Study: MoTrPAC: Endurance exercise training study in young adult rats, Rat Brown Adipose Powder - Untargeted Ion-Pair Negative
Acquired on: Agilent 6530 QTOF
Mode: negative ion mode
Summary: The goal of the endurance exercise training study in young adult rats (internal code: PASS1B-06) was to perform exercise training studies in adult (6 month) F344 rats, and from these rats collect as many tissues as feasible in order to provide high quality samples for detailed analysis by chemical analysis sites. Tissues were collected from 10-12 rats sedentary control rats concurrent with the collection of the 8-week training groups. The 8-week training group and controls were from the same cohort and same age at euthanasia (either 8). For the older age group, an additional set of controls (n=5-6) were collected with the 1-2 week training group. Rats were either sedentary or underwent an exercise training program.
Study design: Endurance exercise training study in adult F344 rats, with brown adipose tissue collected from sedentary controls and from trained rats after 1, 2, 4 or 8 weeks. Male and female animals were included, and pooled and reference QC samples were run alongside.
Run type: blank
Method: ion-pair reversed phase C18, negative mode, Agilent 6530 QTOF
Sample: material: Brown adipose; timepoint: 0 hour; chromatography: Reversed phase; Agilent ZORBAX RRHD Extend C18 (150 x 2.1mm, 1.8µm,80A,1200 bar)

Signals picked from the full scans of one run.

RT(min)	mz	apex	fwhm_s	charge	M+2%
0.32	310.203	1.7e4	6	1	-
0.98	116.929	1.5e4	30	-	-
1.02	481.974	5.4e3	7	-	-
1.03	636.000	1.1e4	5	-	-
1.03	980.996	6.1e3	6	-	-
1.05	59.013	3.8e4	7	-	-
1.05	865.003	2.9e4	4	-	-
1.05	1029.005	2.3e4	5	1	36
1.05	1037.002	2.3e4	5	-	-
1.05	1119.003	2.1e4	5	1	-
1.05	661.046	1.8e4	5	1	-
1.05	455.001	1.7e4	5	-	-
1.05	941.005	8.1e3	6	-	-
1.05	792.005	8.0e3	5	-	-
1.05	1154.004	7.9e3	4	-	-
1.05	620.006	6.4e3	5	-	-
1.05	811.028	6.0e3	4	-	-
1.05	1142.984	5.8e3	4	-	-
1.05	693.023	5.7e3	5	-	-
1.07	715.017	6.8e5	5	1	7
1.07	633.017	6.7e5	5	1	5
1.07	551.016	6.5e5	4	1	4
1.07	797.017	5.7e5	5	1	8
1.07	469.015	4.9e5	7	1	3
1.07	879.017	4.8e5	5	1	-
1.07	387.015	4.3e5	4	1	3
1.07	961.017	4.0e5	4	1	10
1.07	1043.018	3.1e5	5	1	11
1.07	141.013	2.6e5	4	1	1
1.07	1125.018	2.2e5	5	1	14
1.07	305.014	2.2e5	4	1	2
1.07	921.005	1.0e5	5	-	-
1.07	1003.005	9.5e4	4	1	11
1.07	1085.006	7.5e4	4	1	14
1.07	223.013	6.5e4	5	1	-
1.07	1167.006	6.5e4	5	1	-
1.07	701.002	3.4e4	4	1	-
1.07	699.043	3.2e4	4	1	-
1.07	783.003	3.1e4	5	1	-
1.07	781.043	2.9e4	5	1	-
1.07	617.042	2.8e4	5	1	-
1.07	863.044	2.7e4	5	1	-
1.07	947.004	2.7e4	5	-	-
1.07	945.043	2.6e4	5	1	-
1.07	955.001	2.6e4	5	1	-
1.07	840.007	2.5e4	5	1	-
1.07	535.042	2.2e4	4	1	-
1.07	1027.043	2.2e4	5	-	-
1.07	743.045	2.1e4	5	1	-
1.07	825.046	2.0e4	5	1	-
1.07	1187.008	1.9e4	4	1	-
1.07	1105.008	1.8e4	4	-	-
1.07	1111.005	1.8e4	4	1	50
1.07	907.044	1.7e4	5	1	-
1.07	1146.009	1.7e4	4	1	-
1.07	989.040	1.7e4	4	-	-
1.07	453.041	1.6e4	4	-	-
1.07	1193.005	1.5e4	5	-	-
1.07	1064.009	1.4e4	5	1	-
1.07	1023.008	1.4e4	4	1	-
1.07	1071.031	1.3e4	5	-	-
1.07	1191.042	1.2e4	4	-	-
1.07	982.008	1.0e4	5	-	-
1.07	1100.970	9.5e3	6	-	-
1.07	987.028	9.0e3	5	-	-
1.07	1195.003	8.7e3	4	-	-
1.07	1182.972	8.3e3	6	-	-
1.07	741.030	8.1e3	5	-	-
1.07	1126.511	7.4e3	4	-	-
1.07	1122.004	7.2e3	5	-	-
1.07	1080.999	6.9e3	5	-	-
1.07	730.988	6.5e3	5	-	-
1.07	289.041	6.3e3	4	-	-
1.07	894.988	5.9e3	5	-	-
1.07	729.030	5.6e3	5	-	-
1.07	812.988	5.5e3	5	-	-
1.07	1101.988	5.4e3	4	-	-
1.07	1058.990	5.2e3	4	-	-
1.07	900.010	4.9e3	4	-	-
1.07	648.988	4.8e3	5	-	-
1.08	873.001	2.7e4	5	-	-
1.08	537.001	2.5e4	4	1	-
1.08	758.007	2.2e4	5	1	-
1.08	964.003	1.2e4	5	-	-
1.08	1054.978	1.1e4	6	-	-
1.08	1018.971	1.0e4	6	-	-
1.08	923.006	9.8e3	6	-	-
1.08	905.030	9.3e3	5	-	-
1.08	1069.027	9.0e3	4	-	-
1.08	1136.979	9.0e3	6	-	-
1.08	823.030	8.7e3	5	-	-
1.08	936.971	8.2e3	6	-	-
1.08	854.971	7.8e3	5	-	-
1.08	772.972	6.8e3	7	-	-
1.08	999.000	6.5e3	5	-	-
1.08	471.991	6.5e3	6	-	-
1.08	1072.998	5.7e3	5	-	-
1.08	333.044	5.2e3	4	-	-
1.08	608.974	5.2e3	7	-	-
1.08	976.989	5.0e3	5	-	-
1.08	1140.991	4.9e3	4	-	-
1.10	644.972	2.0e4	10	-	-
1.10	646.969	1.0e4	13	-	-
1.10	728.971	9.5e3	10	-	-
1.10	1005.992	4.9e3	6	-	-
1.10	1040.976	4.7e3	4	-	-
1.12	710.997	1.6e4	5	-	-
1.12	792.999	1.5e4	5	-	-
1.12	686.979	1.4e4	8	-	-
1.12	875.000	1.2e4	5	-	-
1.12	628.994	1.1e4	3	-	-
1.12	850.984	9.7e3	5	-	-
1.13	422.998	2.5e4	5	-	-
1.13	299.007	2.0e4	7	-	-
1.13	398.982	1.8e4	6	1	37
1.13	440.970	8.5e3	5	-	-
1.13	580.987	6.6e3	5	-	-
1.13	538.998	5.7e3	6	-	-
1.13	680.962	5.4e3	5	-	-
1.13	662.991	4.8e3	5	-	-
1.15	340.995	1.2e4	6	-	-
1.15	316.979	1.1e4	7	-	-
1.15	598.959	8.4e3	5	1	58
1.15	474.969	7.3e3	6	-	-
1.15	556.972	6.7e3	6	-	-
1.15	416.979	6.5e3	7	-	-
1.15	176.989	5.9e3	6	-	-
1.15	456.996	4.9e3	6	-	-
1.15	540.972	4.8e3	5	-	-
1.15	518.952	4.6e3	5	-	-
1.17	498.984	1.1e4	6	-	-
1.17	516.955	8.7e3	6	-	-
1.17	434.951	7.9e3	5	-	-
1.17	374.992	7.6e3	7	-	-
1.18	217.004	4.3e4	7	1	-
1.18	234.976	2.4e4	7	1	42
1.18	392.965	6.2e3	7	-	-
1.18	334.977	5.0e3	6	-	-
1.20	116.929	1.8e4	8	-	-
1.20	61.989	7.7e3	7	-	-
1.21	229.176	6.0e3	5	-	-
1.25	280.113	7.6e3	4	-	-
1.25	133.041	4.8e3	4	-	-
1.26	150.079	3.0e4	5	-	-
1.26	323.147	1.0e4	4	-	-
1.26	295.133	6.2e3	5	-	-
1.26	107.046	5.3e3	5	-	-
1.28	122.065	1.1e4	5	-	-
1.28	336.163	5.5e3	3	-	-
1.36	160.936	7.8e3	7	1	-
1.41	980.017	4.0e5	4	1	4
1.41	982.991	8.8e4	4	1	4
1.41	1037.930	6.9e4	4	1	10
1.41	1051.945	2.7e4	5	1	-
1.41	955.972	1.9e4	4	-	-
1.41	966.001	8.4e3	4	-	-
1.41	1062.018	8.0e3	4	-	-
1.41	461.056	6.7e3	7	1	61
1.41	214.181	6.6e3	7	-	-
1.41	1155.979	6.4e3	4	-	-
1.41	537.042	5.8e3	11	-	-
1.43	279.078	1.7e4	8	1	-
1.43	361.081	1.5e4	9	-	-
1.43	130.944	1.4e4	7	-	-
1.43	121.088	9.5e3	6	-	-
1.43	203.092	9.4e3	8	-	-
1.43	443.084	9.3e3	10	1	-
1.43	59.015	8.4e3	58	-	-
1.43	379.053	7.5e3	6	-	-
1.43	297.050	5.6e3	8	-	-
1.43	455.039	4.7e3	8	-	-
1.45	61.989	7.9e3	16	-	-
1.45	100.934	5.0e3	7	-	-
1.45	132.924	5.0e3	12	-	-
1.61	505.000	6.9e3	45	-	-
1.75	422.998	9.5e3	46	-	-
1.75	498.983	9.0e3	45	1	-
1.83	340.995	6.9e3	47	-	-
1.86	518.951	4.7e3	44	1	-
1.91	434.950	9.1e3	55	-	-
1.91	580.986	7.8e3	42	-	-
1.91	210.923	4.8e3	49	-	-
1.91	552.887	4.7e3	46	-	-
1.95	234.976	3.2e4	97	-	-
1.95	720.975	6.2e3	42	-	-
1.95	394.962	5.6e3	88	-	-
1.96	516.954	9.1e3	46	1	-
1.96	598.958	6.7e3	44	1	-
1.96	532.921	6.4e3	46	1	84
1.98	400.979	7.6e3	81	-	-
1.98	616.923	5.0e3	53	1	-
1.98	217.854	4.8e3	57	-	-
2.00	381.009	3.0e4	57	1	-
2.00	416.978	8.1e3	45	-	-
2.00	703.003	4.8e3	40	-	-
2.01	299.006	3.1e4	80	-	-
2.01	538.998	1.5e4	43	-	-
2.01	638.974	1.2e4	48	-	-
2.01	392.965	1.2e4	91	-	-
2.01	545.016	9.7e3	45	-	-
2.01	476.965	8.4e3	77	-	-
2.01	387.027	7.0e3	51	-	-
2.01	550.889	5.2e3	49	-	-
2.01	512.932	4.6e3	41	-	-
2.03	217.003	6.0e4	90	1	-
2.03	474.968	1.9e4	77	-	-
2.03	236.972	1.4e4	98	-	-
2.03	316.979	1.3e4	95	1	53
2.03	714.959	6.2e3	64	1	68
2.03	492.950	5.8e3	50	-	-
2.05	463.012	2.3e4	47	1	-
2.05	556.971	2.0e4	47	1	47
2.05	480.985	1.8e4	55	1	38
2.05	398.982	1.7e4	88	-	-
2.05	592.939	6.8e3	37	-	-
2.06	141.017	2.3e4	85	-	-
2.06	374.992	1.9e4	72	-	-
2.06	456.995	1.5e4	49	1	-
2.06	621.001	9.6e3	43	1	-
2.06	576.940	6.9e3	84	-	-
2.06	656.953	6.5e3	49	1	74
2.06	614.922	6.2e3	30	-	-
2.06	627.019	5.8e3	34	-	-
2.06	554.872	5.7e3	34	1	49
2.06	378.904	5.7e3	33	-	-
2.08	574.951	8.4e3	82	-	-
2.08	562.988	8.0e3	47	1	-
2.08	510.935	7.8e3	52	-	-
2.08	632.956	5.9e3	48	-	-
2.08	396.875	5.0e3	43	-	-
2.10	296.900	6.1e3	94	-	-
2.10	640.969	6.0e3	46	-	-
2.11	410.939	5.1e3	239	-	-
2.16	143.992	8.0e3	68	-	-
2.16	146.966	7.8e3	61	-	-
2.18	189.097	6.3e3	9	-	-
2.18	347.087	5.3e3	9	-	-
2.20	453.194	5.4e3	7	-	-
2.21	540.106	9.4e3	20	1	-
2.21	534.088	7.5e3	10	-	-
2.21	616.092	5.2e3	9	-	-
2.36	458.103	1.4e4	10	-	-
2.38	294.097	2.1e4	10	1	-
2.38	218.111	1.4e4	9	-	-
2.38	476.076	1.1e4	10	1	41
2.38	394.072	1.0e4	11	-	-
2.38	552.061	9.6e3	10	1	39
2.38	452.086	7.1e3	11	-	-
2.38	558.078	7.0e3	11	1	45
2.38	470.058	6.1e3	10	-	-
2.38	117.929	5.0e3	72	-	-
2.38	300.116	4.9e3	10	-	-
2.38	553.169	4.8e3	8	-	-
2.40	116.929	4.1e4	118	-	-
2.40	136.108	1.1e4	7	-	-
2.40	453.193	9.1e3	8	-	-
2.40	634.064	8.0e3	21	1	-
2.40	371.191	7.5e3	7	-	-
2.40	535.196	7.0e3	8	-	-
2.40	295.204	5.2e3	6	-	-
2.40	471.166	4.7e3	7	-	-
2.41	376.100	1.9e4	11	-	-
2.41	216.854	1.5e4	82	-	-
2.41	130.944	9.3e3	33	-	-
2.41	312.070	9.0e3	9	-	-
2.41	382.117	5.4e3	11	-	-
2.50	511.951	5.6e3	30	-	-
2.58	492.947	4.6e3	37	-	-
2.98	980.017	5.3e5	4	1	5
2.98	1037.931	2.0e5	4	1	-
2.98	1051.945	3.8e4	4	1	-
2.98	982.992	3.3e4	5	-	-
2.98	1035.936	1.0e4	3	-	-
2.98	1062.016	1.0e4	3	-	-
2.98	1155.975	8.9e3	3	-	-
2.98	305.023	8.9e3	14	-	-
2.98	965.999	7.2e3	3	-	-
2.99	129.061	8.6e3	11	-	-
2.99	287.050	6.7e3	11	-	-
3.01	327.004	4.7e3	13	-	-
3.03	369.053	4.7e3	13	-	-
3.23	232.869	7.1e3	200	-	-
4.41	980.018	2.3e5	4	1	4
4.41	1037.932	5.5e4	4	1	-
4.41	1051.946	1.5e4	4	-	-
4.41	1079.942	1.5e4	4	-	-
4.49	529.924	8.1e3	126	1	-
4.57	429.949	8.0e3	116	-	-
4.81	511.952	7.3e3	108	-	-
5.01	347.946	7.9e3	121	-	-
5.01	435.965	5.4e3	112	-	-
5.02	158.939	2.9e4	117	-	-
5.04	447.921	8.4e3	126	-	-
5.44	267.935	1.1e4	124	1	-
5.47	367.916	5.5e3	106	-	-
5.52	232.976	6.0e3	112	-	-
5.61	362.291	5.7e3	5	-	-
5.64	433.177	4.9e3	6	-	-
5.69	504.935	5.7e3	70	-	-
5.79	365.919	1.4e4	113	-	-
5.84	189.958	8.6e3	110	1	-
5.86	249.979	1.8e4	107	-	-
5.86	289.883	6.2e3	111	1	-
5.87	310.204	3.2e4	5	1	4
5.87	291.989	2.8e4	96	-	-
5.87	102.977	1.3e4	19	-	-
5.87	422.932	9.2e3	38	1	-
5.87	263.995	8.3e3	21	-	-
5.87	119.036	6.6e3	5	-	-
5.89	251.975	9.4e3	33	-	-
5.89	61.990	5.9e3	5	-	-
5.97	346.297	5.3e4	5	1	-
5.97	59.015	3.6e4	11	-	-
5.97	131.929	1.1e4	7	-	-
5.97	322.252	8.4e3	4	-	-
5.99	116.930	1.1e5	6	-	-
5.99	130.946	4.5e4	7	-	-
5.99	368.155	2.1e4	5	1	-
5.99	476.142	1.6e4	5	1	18
5.99	132.925	1.6e4	10	-	-
5.99	462.127	1.6e4	5	-	-
5.99	100.935	1.4e4	6	-	-
5.99	117.930	1.4e4	5	-	-
5.99	99.927	1.2e4	7	-	-
5.99	332.282	9.7e3	4	1	-
5.99	115.922	9.1e3	9	-	-
5.99	131.944	9.1e3	6	-	-
5.99	463.128	7.9e3	5	1	-
5.99	500.105	6.6e3	5	1	-
5.99	490.157	6.5e3	5	1	-
5.99	486.091	6.5e3	5	1	-
5.99	114.936	5.6e3	5	-	-
5.99	134.896	4.8e3	4	-	-
5.99	131.916	4.7e3	6	-	-
5.99	362.292	4.6e3	8	-	-
6.00	118.927	7.5e3	9	-	-
6.02	216.855	7.5e3	8	-	-
6.05	164.890	5.2e3	23	-	-
6.07	258.992	6.4e3	8	-	-
6.07	382.984	6.2e3	9	-	-
6.07	358.963	5.6e3	7	-	-
6.12	134.895	1.3e4	6	-	-
6.14	955.972	5.5e3	6	-	-
6.15	192.960	5.4e3	7	-	-
6.19	398.952	4.9e3	13	-	-
6.20	434.953	1.1e4	13	-	-
6.20	392.965	7.8e3	20	-	-
6.22	316.980	1.3e4	22	-	-
6.22	458.967	4.9e3	5	-	-
6.24	299.007	3.9e4	21	-	-
6.24	236.972	1.5e4	24	-	-
6.24	516.956	1.3e4	13	-	-
6.24	464.988	6.4e3	11	-	-
6.24	436.949	5.4e3	11	-	-
6.24	442.968	4.8e3	11	-	-
6.25	217.004	7.8e4	21	1	3
6.25	141.018	3.7e4	14	1	-
6.25	381.010	3.0e4	13	1	-
6.25	505.001	2.4e4	12	-	-
6.25	416.981	1.4e4	13	1	-
6.25	374.993	1.2e4	20	-	-
6.25	440.970	1.1e4	12	-	-
6.25	598.958	9.1e3	12	1	-
6.25	622.974	6.8e3	12	-	-
6.25	546.990	6.8e3	11	-	-
6.25	318.977	5.8e3	13	-	-
6.25	116.973	4.6e3	16	-	-
6.27	980.017	2.7e5	4	1	5
6.27	1037.931	5.0e4	4	1	-
6.27	1051.946	3.3e4	4	-	-
6.27	955.972	2.2e4	5	-	-
6.27	398.982	1.8e4	13	1	-
6.27	305.024	1.3e4	13	1	-
6.27	387.027	1.2e4	12	-	-
6.27	540.972	8.6e3	12	1	-
6.27	522.972	8.3e3	13	-	-
6.27	429.016	4.8e3	9	-	-
6.29	422.998	3.7e4	13	-	-
6.29	340.995	2.8e4	13	1	-
6.29	498.984	1.9e4	14	1	-
6.29	463.013	1.2e4	13	-	-
6.29	334.978	9.1e3	12	-	-
6.29	474.967	8.2e3	19	-	-
6.29	518.951	6.7e3	11	-	-
6.29	382.988	5.8e3	11	-	-
6.29	296.901	5.4e3	8	-	-
6.29	574.960	4.9e3	12	-	-
6.29	511.018	4.8e3	11	-	-
6.30	234.977	3.3e4	23	-	-
6.30	480.985	1.4e4	12	-	-
6.30	580.987	1.0e4	13	1	-
6.30	587.004	9.5e3	12	-	-
6.30	176.989	9.2e3	13	-	-
6.30	482.980	7.1e3	12	1	54
6.30	640.947	4.8e3	10	-	-
6.34	216.855	6.3e3	26	-	-
6.35	250.024	2.7e4	9	-	-
6.35	207.976	1.7e4	8	-	-
6.35	456.017	1.3e4	10	-	-
6.35	414.030	1.3e4	9	-	-
